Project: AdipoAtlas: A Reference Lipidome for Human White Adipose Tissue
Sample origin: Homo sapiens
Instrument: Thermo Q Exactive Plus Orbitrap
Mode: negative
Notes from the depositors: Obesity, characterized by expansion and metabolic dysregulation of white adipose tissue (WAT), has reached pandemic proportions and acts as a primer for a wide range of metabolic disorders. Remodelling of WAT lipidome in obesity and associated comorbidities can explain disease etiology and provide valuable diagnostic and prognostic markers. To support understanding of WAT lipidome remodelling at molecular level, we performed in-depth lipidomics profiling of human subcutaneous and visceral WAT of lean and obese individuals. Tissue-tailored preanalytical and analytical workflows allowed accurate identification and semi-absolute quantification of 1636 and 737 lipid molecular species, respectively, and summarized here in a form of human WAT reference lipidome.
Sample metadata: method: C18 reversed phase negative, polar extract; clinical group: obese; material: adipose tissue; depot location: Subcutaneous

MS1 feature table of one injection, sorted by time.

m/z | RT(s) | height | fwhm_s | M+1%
634.561 | 1083 | 4.5e4 | 11 | -
772.595 | 1083 | 3.4e4 | 7 | 41
737.532 | 1085 | 5.8e4 | 11 | -
633.557 | 1086 | 1.0e5 | 10 | -
1008.538 | 1086 | 3.6e4 | 16 | -
226.966 | 1086 | 1.1e5 | 4 | -
857.610 | 1086 | 6.2e4 | 12 | -
766.539 | 1089 | 1.1e6 | 12 | 47
834.527 | 1089 | 1.3e5 | 11 | 54
628.552 | 1089 | 7.5e4 | 10 | 44
132.868 | 1089 | 1.0e6 | 4 | -
134.865 | 1089 | 5.5e5 | 9 | -
902.514 | 1090 | 4.0e4 | 10 | -
226.966 | 1091 | 1.3e5 | 5 | -
596.526 | 1092 | 5.2e4 | 12 | -
132.868 | 1093 | 1.1e6 | 5 | -
898.579 | 1093 | 6.5e5 | 16 | -
134.865 | 1093 | 5.7e5 | 13 | -
178.978 | 1093 | 2.0e5 | 20 | -
787.569 | 1093 | 4.6e4 | 14 | -
960.549 | 1094 | 4.8e4 | 16 | 52
968.573 | 1094 | 4.1e4 | 19 | -
821.566 | 1094 | 3.9e4 | 18 | -
115.021 | 1095 | 7.8e4 | 27 | -
792.576 | 1095 | 7.9e4 | 17 | 48
178.978 | 1096 | 2.0e5 | 29 | -
105.017 | 1096 | 6.5e4 | 33 | -
750.544 | 1098 | 4.2e5 | 11 | 46
899.582 | 1098 | 3.3e5 | 17 | 27
1034.553 | 1098 | 9.5e4 | 17 | 51
776.561 | 1098 | 5.7e4 | 11 | 61
966.566 | 1098 | 2.5e5 | 17 | 46
743.543 | 1098 | 2.2e5 | 11 | -
820.563 | 1098 | 7.7e4 | 19 | -
888.550 | 1098 | 4.5e4 | 15 | 55
1028.537 | 1098 | 3.5e4 | 17 | -
742.539 | 1101 | 5.2e5 | 11 | -
744.545 | 1101 | 5.7e4 | 11 | 18
1102.541 | 1101 | 4.7e4 | 16 | -
134.865 | 1101 | 7.9e5 | 7 | -
